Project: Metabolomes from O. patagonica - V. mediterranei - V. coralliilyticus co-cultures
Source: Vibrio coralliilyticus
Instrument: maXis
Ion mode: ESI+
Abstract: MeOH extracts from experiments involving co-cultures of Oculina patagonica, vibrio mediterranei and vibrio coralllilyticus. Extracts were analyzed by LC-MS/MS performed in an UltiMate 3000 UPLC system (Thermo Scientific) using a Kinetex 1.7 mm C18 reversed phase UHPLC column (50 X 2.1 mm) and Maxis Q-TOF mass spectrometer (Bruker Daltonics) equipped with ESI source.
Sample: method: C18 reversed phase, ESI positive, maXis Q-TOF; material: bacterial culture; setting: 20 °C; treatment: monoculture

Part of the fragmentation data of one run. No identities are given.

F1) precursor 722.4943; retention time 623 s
122.1024	68
223.0121	59
242.0762	77
286.9910	58
324.1760	61
354.9829	62
356.0919	86
363.1788	60
495.2641	284
500.9647	60
547.4852	111
548.4850	82
551.3118	123
552.3234	60
588.5565	55
607.3762	99
663.4899	75
680.9747	55
682.9733	74
685.4318	999
685.5405	52
720.9865	61

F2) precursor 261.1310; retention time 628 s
161.1030	73
162.9772	94
175.0064	153
175.9998	126
189.1313	100
201.0646	76
215.8731	101
217.1452	109
218.1261	173
261.1344	999

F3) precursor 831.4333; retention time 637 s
164.9216	108
187.0023	83
198.9736	183
200.9598	91
251.0126	79
275.0620	141
295.1498	96
315.1747	105
353.0449	100
445.0356	74
505.1389	78
513.1505	92
551.0041	74
559.0273	79
582.9994	86
697.0247	79
751.0200	105
763.3470	164
763.4524	999
764.4585	192
766.0032	86
829.0764	91

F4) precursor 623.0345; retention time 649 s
135.0072	208
155.9690	180
226.9705	167
228.9054	165
229.9197	153
287.9427	194
290.9288	281
311.9510	206
342.9736	167
351.9508	211
354.9278	197
382.0979	163
395.9707	185
441.9400	158
453.9975	160
455.9897	174
477.9892	184
540.0069	766
541.0130	211
557.9904	226
558.0248	262
623.0397	999

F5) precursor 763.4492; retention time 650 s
124.9388	53
162.0524	50
187.0393	89
198.9724	976
210.0419	66
216.9807	128
231.0218	66
237.2178	73
272.9829	68
287.1578	54
299.1960	86
300.1860	52
300.2159	53
373.2352	58
435.1942	71
487.2443	160
491.3275	53
509.2259	195
510.2355	84
640.2939	71
693.0443	56
763.4489	999

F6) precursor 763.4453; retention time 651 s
133.9819	60
176.9896	44
198.9740	999
199.9807	42
216.9851	44
226.9953	44
248.9836	53
257.2131	46
274.1168	42
299.1981	65
311.2527	51
435.1790	49
436.1892	90
453.2016	45
487.2424	125
492.9789	47
509.2272	64
547.4659	65
723.0094	65
747.4617	82
761.6011	47
763.4470	783

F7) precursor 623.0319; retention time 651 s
189.9636	148
267.9461	140
269.9590	170
271.9281	196
282.9420	162
311.9415	186
323.0011	186
339.1366	196
346.9768	198
393.9741	164
455.9933	388
458.9383	144
475.9906	255
477.8497	176
477.9781	154
478.4962	142
497.0146	158
540.0022	540
554.9516	237
558.0170	611
621.4145	188
623.0280	999

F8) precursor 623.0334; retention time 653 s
144.0047	221
205.0462	277
249.9874	226
255.1498	188
269.9347	237
275.9632	210
289.9460	360
312.3207	239
332.9577	186
353.9347	201
393.9651	387
413.9773	624
418.9652	219
457.9845	297
475.9946	215
476.0466	215
476.9699	282
478.0036	356
496.0005	217
540.0067	999
558.0222	805
602.0339	197

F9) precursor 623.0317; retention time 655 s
131.0341	148
177.0143	165
181.9472	172
186.9685	187
206.9749	181
231.0771	139
248.9847	278
267.9440	157
269.9364	282
309.9392	179
331.9538	490
332.9634	146
348.3182	172
356.9671	198
413.9776	177
415.9909	393
455.9848	218
476.0028	154
477.9865	847
540.0049	999
558.0013	415
623.0312	955

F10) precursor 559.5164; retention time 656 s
129.9907	82
158.9641	94
176.0632	90
242.0197	101
254.8911	82
292.2101	95
330.8379	101
330.9989	98
395.1727	95
405.0539	80
406.3292	108
457.0173	99
471.2692	94
491.0285	101
495.3168	152
505.0075	83
515.1074	82
515.3239	80
517.2851	93
556.2066	80
557.7633	110
559.5088	999

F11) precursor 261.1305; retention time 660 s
192.8679	117
230.8742	107
261.1325	999

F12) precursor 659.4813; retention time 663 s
115.9678	107
132.9956	125
153.1270	150
158.9646	115
167.0574	140
254.9290	110
265.0594	122
312.9649	95
317.9065	157
333.1274	105
339.1334	102
365.1032	95
372.2796	100
422.2612	90
424.7605	120
514.9825	90
524.9828	95
560.2045	107
591.5002	999
592.5204	422
597.0526	105
657.4304	103

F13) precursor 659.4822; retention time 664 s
156.8024	122
182.1262	127
190.9683	159
210.1514	111
226.9594	102
248.9993	142
249.0632	114
271.0051	104
280.9999	101
286.9850	105
296.8805	123
299.2467	102
345.2023	108
389.8550	101
393.1849	99
440.9470	144
502.9765	101
523.3077	138
591.4078	96
591.4936	999
592.5001	365
657.5817	208

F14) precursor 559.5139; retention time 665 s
135.0174	129
173.0722	138
188.0857	152
191.9802	150
213.0078	83
218.9187	126
222.9724	131
226.9550	95
229.0808	103
237.0292	98
249.9222	117
255.0001	146
263.1418	112
264.1519	145
294.9800	157
357.1412	86
401.9253	90
422.9647	95
423.1220	110
515.2822	91
557.4374	141
559.5129	999

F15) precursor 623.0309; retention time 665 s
149.0194	116
167.0794	124
185.9572	99
200.9496	143
226.9501	183
270.0764	137
285.1397	117
289.9446	184
323.1573	133
331.9658	110
339.1457	120
351.9490	101
352.9701	113
356.1549	136
370.9743	110
393.9822	105
418.9860	107
455.9931	189
540.0016	660
540.0980	117
620.3616	102
623.0389	999

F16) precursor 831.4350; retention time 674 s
158.9677	135
176.9666	186
198.9738	659
200.1005	180
216.9822	119
226.8802	146
233.0693	197
238.9839	227
242.9363	161
311.9236	112
319.0045	127
402.9634	110
451.0004	127
503.0504	127
566.9821	133
572.0568	112
642.9802	131
689.4069	127
760.6761	135
763.4473	999
764.4542	514
764.5142	136

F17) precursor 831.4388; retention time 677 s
129.9872	159
140.0690	128
175.0388	162
185.0830	137
198.8178	131
198.9784	414
210.0410	157
249.0584	135
289.1446	133
313.0647	182
330.2077	151
398.0307	153
466.2179	199
489.0158	139
568.9885	137
697.3350	137
715.4727	159
751.8376	118
763.4455	999
763.5071	324
764.4448	255
765.4675	255

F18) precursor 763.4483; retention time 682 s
149.0928	59
156.9868	68
158.9668	55
198.9741	735
199.0319	81
201.8639	63
216.9863	246
226.9508	112
274.1302	72
311.2566	57
336.9840	76
351.1115	69
458.0232	94
463.0515	62
487.2657	92
510.2333	119
553.9666	59
653.4384	56
745.1605	67
745.4224	56
761.0101	65
763.4567	999

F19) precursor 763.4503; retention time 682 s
147.0693	81
162.9819	62
198.9441	118
198.9766	999
204.9883	65
216.0889	86
216.9892	157
226.9528	177
249.0613	68
315.1313	74
345.2077	120
355.0257	83
362.9583	66
422.9467	83
435.1878	126
491.2208	63
509.2409	87
587.3452	68
639.0500	75
675.5295	71
728.9456	91
763.4498	881

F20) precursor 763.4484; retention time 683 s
122.1025	61
188.9575	73
191.0288	56
198.9757	999
199.9764	109
226.9523	96
242.0266	48
254.9835	93
255.9344	55
291.1120	66
300.1916	48
435.1411	58
435.1897	71
487.2358	151
494.8385	47
543.0267	57
547.4687	62
627.2927	50
690.4321	48
719.0361	51
729.4770	46
763.4561	600

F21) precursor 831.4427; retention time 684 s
117.9597	122
165.1189	175
198.8807	120
198.9737	184
218.1117	104
226.9468	120
238.9637	101
286.9872	104
319.0276	112
408.9875	123
422.8914	157
484.9668	110
526.9750	136
551.0297	107
596.9837	106
609.9195	109
701.0248	106
732.9940	102
763.4559	999
763.5216	109
764.4515	482
829.8165	150

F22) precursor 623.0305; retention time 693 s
101.1020	356
127.9950	304
156.0445	343
183.0217	420
216.9266	364
280.9937	506
282.9617	287
289.9342	411
290.9285	369
317.0190	287
329.9659	390
331.9554	424
353.9474	360
360.1631	433
393.9530	304
435.9404	352
475.9923	540
477.9975	587
486.9799	639
540.0144	699
621.4310	587
623.0286	999

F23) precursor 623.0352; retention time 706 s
120.0820	249
127.9915	260
160.0307	233
184.8871	271
186.9979	230
226.9519	279
245.9604	323
309.9539	476
311.9453	293
319.0464	227
332.9391	312
361.0067	252
373.9617	266
393.9769	402
395.9695	241
413.9756	523
469.0564	233
477.9916	364
486.9745	252
540.0029	829
541.0270	290
623.0281	999

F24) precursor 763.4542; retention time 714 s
117.9502	52
174.9589	85
177.0011	146
186.9937	49
198.9748	999
216.9781	79
299.1895	69
299.2190	50
311.2612	59
334.9582	79
381.1074	71
429.0295	48
487.2531	98
489.0039	59
493.2112	60
509.2190	59
510.3793	49
515.8062	50
627.0381	49
654.9697	51
690.4216	49
763.4545	516

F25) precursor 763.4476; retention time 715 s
198.9746	915
216.9803	92
236.1503	84
237.0311	62
255.0602	64
296.9922	62
300.1976	80
311.2538	70
333.1583	117
408.2369	68
459.3526	110
470.2490	60
472.1432	63
478.9798	93
487.5289	67
498.9753	64
509.2409	64
511.2326	100
515.0021	60
560.9986	67
597.0007	58
763.4536	999

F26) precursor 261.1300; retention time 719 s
137.0578	119
165.0885	101
180.1093	103
185.0368	84
192.9486	54
203.8887	84
261.1291	999

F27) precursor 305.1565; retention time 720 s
107.0845	999
151.0850	861
209.0987	467
222.1118	577
263.0061	467
288.1143	412
303.2352	284

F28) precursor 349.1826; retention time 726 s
134.9987	44
161.0052	51
214.0146	104
347.1269	57
347.1595	35
347.1862	34
349.1822	999

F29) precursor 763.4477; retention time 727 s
148.0354	39
198.9759	596
199.9754	76
206.8968	45
216.9835	120
237.2301	32
261.1328	42
299.1930	69
300.2002	32
315.9070	29
336.9889	34
383.0158	38
392.7659	35
407.1573	33
413.2135	33
417.8166	31
435.1915	51
480.1927	38
487.2449	130
509.2096	36
547.4614	45
763.4523	999

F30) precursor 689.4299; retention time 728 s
100.1196	127
107.9663	243
173.0877	151
195.0032	999
204.9909	114
216.1379	133
246.9319	123
257.2178	171
266.8156	114
275.1330	121
277.0678	111
281.0642	108
294.9442	135
340.2343	129
414.0563	117
419.0049	124
438.0312	154
495.4476	214
496.4449	216
517.4296	145
560.2056	107
580.0034	108

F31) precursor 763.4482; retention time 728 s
198.9750	999
199.9779	60
216.9846	214
299.1915	57
435.1830	83
487.2434	194
488.2488	74
509.2256	81
689.4172	43
763.4466	955

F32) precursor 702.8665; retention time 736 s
158.9627	207
226.9527	999
294.9357	48
362.9267	205
430.9153	64

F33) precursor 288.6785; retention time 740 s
110.0716	999
116.0661	97
122.0720	80
128.0375	74
162.0555	85
166.0638	67
178.0624	64
178.1342	200
179.1338	92
184.8838	132
187.1448	117
191.1377	53
204.8816	92
206.1364	76
209.8697	71
211.1481	73
217.8842	62
221.9278	63
223.1560	638
244.1700	133
245.8806	86
252.1684	104

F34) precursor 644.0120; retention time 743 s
163.8687	96
188.0296	97
192.8573	91
194.9653	105
224.8509	115
228.8900	148
269.8668	91
270.8110	161
280.8958	102
289.1695	91
326.9449	97
356.3178	114
367.2301	108
371.1740	150
384.7446	102
397.2086	109
423.8051	134
460.8356	106
565.6837	89
604.6100	224
622.0303	112
644.0036	999

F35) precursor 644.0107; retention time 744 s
129.1001	146
148.0921	122
203.8756	139
206.8842	188
212.0680	169
230.1119	190
232.8978	125
244.8301	125
266.1382	150
277.8619	125
314.1169	136
314.8522	136
315.8931	137
336.2053	124
363.8983	124
383.7586	148
397.6978	124
399.6888	211
433.1409	134
444.2838	132
628.2951	124
644.0089	999

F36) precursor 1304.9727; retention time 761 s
126.0531	80
143.9942	69
230.8845	73
289.9263	95
295.8738	84
381.7972	86
621.9639	81
622.0192	224
683.9394	220
685.9509	101
701.9684	999
702.0984	56
702.9672	59
703.9596	647
711.9577	425
712.9608	65
713.9597	160
849.9105	57
893.4991	84
919.6508	72
936.7036	62
1304.9744	303

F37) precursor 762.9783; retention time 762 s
204.8950	270
230.9202	138
245.1229	147
364.8258	144
395.9728	145
510.2344	184
528.6240	158
539.9539	135
602.0175	375
622.0378	223
637.6315	198
664.5635	188
664.8876	165
675.9500	142
677.9598	829
695.9708	657
696.9462	156
713.9779	137
719.9532	235
719.9793	210
721.9525	999
739.9598	393

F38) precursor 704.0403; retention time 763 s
129.1043	147
197.1286	87
217.9689	109
371.2104	82
392.8916	72
394.0157	99
436.0258	115
439.7059	74
474.7452	84
485.8242	115
516.5131	74
528.7047	115
549.8953	117
558.6220	84
572.6216	72
593.5807	85
602.0363	103
622.0236	86
622.1567	82
644.0076	999
645.0060	182
694.6279	79

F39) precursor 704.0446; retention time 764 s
165.1006	207
165.9488	153
222.8918	165
224.8956	143
230.8840	145
236.0626	193
426.7593	151
495.9296	161
500.2308	205
511.2916	157
532.2429	197
538.3088	161
585.6442	141
599.5734	151
622.0540	197
623.6799	201
643.9096	153
644.0263	999
645.0041	181
665.6661	139
670.5298	191
685.9697	163

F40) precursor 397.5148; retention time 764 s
113.9631	298
115.9583	999
116.9696	160
123.9970	139
133.9716	290
146.9848	156
186.9626	168
190.0027	148
204.9499	142
214.9776	158
243.9344	148
271.9328	282
295.9751	338
297.3520	158
308.9703	313
329.9648	226
331.9612	222
337.8326	203
353.9608	177
357.2722	151
393.9799	337
395.9911	172

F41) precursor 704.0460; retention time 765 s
149.9415	77
302.8133	74
306.1085	72
398.8921	120
454.7128	83
457.1415	80
512.7234	70
522.6311	88
539.6868	76
540.0055	107
553.2843	68
575.6708	68
585.3625	105
585.7084	88
602.0260	130
603.0297	89
607.6298	75
622.0318	76
644.0088	999
645.0026	98
649.7449	64
678.9642	103

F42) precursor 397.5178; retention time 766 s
102.1103	138
115.9605	999
131.9751	202
133.9687	115
134.9739	105
204.8890	110
209.9520	105
245.9288	106
276.9700	138
300.8247	116
302.8561	128
303.1846	135
308.9886	118
311.9436	106
313.6737	150
313.9464	117
314.0012	127
318.9733	215
332.9502	107
338.9731	109
351.9696	128
373.9566	203

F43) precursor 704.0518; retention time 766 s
152.9364	73
183.0997	112
226.9796	92
262.9133	119
304.9045	86
415.9687	76
455.7365	216
455.9948	85
460.8801	77
472.7133	83
474.8701	104
512.2419	91
558.6648	131
602.0360	56
603.0214	101
603.6974	76
606.5758	117
610.6976	76
622.0186	230
644.0078	999
645.0073	73
646.6066	97

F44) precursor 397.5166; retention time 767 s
107.0367	220
115.9599	999
131.9780	180
133.9711	218
208.8808	149
250.8613	147
271.8528	178
276.8652	149
277.9655	170
286.9671	227
287.9730	360
295.9795	293
297.9627	234
298.9713	305
304.8798	194
306.9869	166
307.9778	158
316.9794	552
323.3342	161
325.9915	190
329.9552	178
371.0982	154

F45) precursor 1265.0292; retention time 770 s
308.0917	97
337.3829	69
540.6497	75
559.6378	68
560.8572	55
598.1071	72
622.0123	79
644.0132	999
644.7563	97
645.0205	107
648.9818	71
752.1198	73
757.1032	111
870.4641	156
930.8934	80
980.6066	51
1001.9195	72
1017.3419	113
1050.3558	58
1087.4655	77
1141.6204	90
1211.4591	90

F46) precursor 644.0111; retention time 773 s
189.9589	135
254.9330	119
304.8983	107
365.1348	77
422.8854	82
429.6905	117
482.7582	79
508.7280	110
517.9750	79
518.0026	77
535.9862	82
544.9738	85
552.0850	107
573.7250	105
582.0023	154
602.0126	334
602.0834	86
603.0390	165
622.0167	226
637.9584	95
639.9788	181
644.0080	999

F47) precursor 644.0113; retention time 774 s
105.9877	149
126.0543	116
305.1536	76
335.9710	86
337.1798	72
338.1818	81
368.7363	71
408.8302	104
434.7898	83
465.2455	100
518.0098	135
519.6507	66
540.0089	100
547.6744	102
549.9326	84
574.9553	72
590.1868	71
601.9850	104
602.0308	197
619.9543	98
639.9926	103
644.0117	999

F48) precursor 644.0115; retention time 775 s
171.9560	598
208.9835	653
297.1418	622
308.8266	393
316.9366	511
331.8338	409
338.8724	692
353.9569	622
355.9242	622
357.8484	433
425.1064	661
501.5191	496
518.0746	504
557.0417	417
579.6124	425
583.0958	464
602.0290	897
603.0272	999
622.0202	527
637.9659	472
639.9709	669
641.0269	960

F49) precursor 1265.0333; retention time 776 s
622.0302	137
622.8355	155
623.0078	73
632.8471	42
644.0060	999
645.0043	195
646.0203	186
648.6950	47
668.7484	70
894.9598	86
960.5163	69
961.6377	73
1067.3995	77
1118.2621	63
1234.2048	108
1239.5375	59

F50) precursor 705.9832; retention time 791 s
294.9350	95
301.8188	69
329.8338	107
337.8391	208
340.8354	119
390.9685	102
478.8232	75
497.7693	147
501.0698	130
510.8694	69
579.9463	99
599.9675	81
602.0197	330
622.0286	225
623.0396	66
630.6526	104
644.0073	999
645.0265	235
647.0406	160
653.9980	73
657.9745	75
705.9786	400

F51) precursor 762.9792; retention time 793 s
140.0688	249
261.9437	114
289.9366	120
482.0396	118
501.9975	125
536.6396	101
540.0073	210
602.0175	179
602.0903	109
603.0231	147
614.7365	98
629.0617	156
677.9674	999
678.9667	328
695.9704	303
696.9803	242
711.9345	96
715.9417	101
721.9622	264
722.9671	232
738.0062	98
739.9330	124

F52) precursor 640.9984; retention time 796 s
276.8326	238
357.8973	275
367.0479	259
392.9689	267
450.1012	156
468.7930	255
518.0013	173
535.9299	333
540.0096	325
572.0637	144
577.7151	115
602.0293	514
603.0382	292
604.0346	210
631.8033	325
640.9915	999

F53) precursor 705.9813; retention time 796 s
373.8040	196
398.8951	69
418.0893	125
549.0027	88
589.8250	45
591.7539	164
602.0311	194
602.0672	90
622.0293	106
623.0259	71
637.9271	135
644.0110	999
645.0099	96
646.0154	101

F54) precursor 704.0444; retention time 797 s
311.0022	165
374.9612	108
401.8039	70
434.7906	73
469.1189	75
494.6730	69
579.9661	83
581.8986	90
599.9764	42
602.0134	189
609.8194	122
622.0218	73
638.9785	147
644.0139	999
645.0090	188
658.0061	69
670.7095	122
685.9823	78

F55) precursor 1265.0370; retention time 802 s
305.0434	100
480.7681	100
591.7330	97
607.2446	113
644.0188	999
744.6709	90
940.5408	53
945.4593	86
1086.7299	69
1138.4471	74
1187.5183	84

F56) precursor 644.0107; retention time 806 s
118.9916	711
161.0048	558
186.0240	468
263.8693	558
435.9787	468
475.7221	450
503.6813	450
518.0179	630
519.7365	558
562.0103	432
601.9887	342
602.0377	999
603.0190	315

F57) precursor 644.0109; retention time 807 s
231.0352	121
290.0076	115
341.9048	149
393.9641	115
428.7212	110
455.9815	101
494.7403	108
518.0226	51
520.7446	114
542.0111	85
547.6924	64
562.6414	92
582.0212	277
591.9443	82
602.0242	601
640.9820	87
644.0126	999

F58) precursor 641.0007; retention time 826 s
323.2365	151
328.9993	199
357.1967	237
418.8776	185
425.8316	354
493.2600	240
582.0257	220
602.0264	999
606.7811	155
636.8226	302
640.9931	275

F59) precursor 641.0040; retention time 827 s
140.0674	238
256.9107	155
334.9004	144
387.8210	118
413.9456	98
438.8411	98
456.9850	142
477.7747	111
506.7737	113
512.7413	87
532.1809	124
537.9552	118
539.9976	205
540.9798	170
576.7491	175
602.0197	999
602.1000	199
602.9501	155
603.7089	94
622.0319	102
622.0648	122
640.9968	100

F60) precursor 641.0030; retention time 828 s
176.0655	418
329.2426	587
448.8339	230
455.9895	799
478.9010	303
482.9135	206
484.8080	309
495.1261	285
514.7446	460
541.9875	448
582.0296	176
602.0395	999
604.0067	436
639.0147	297
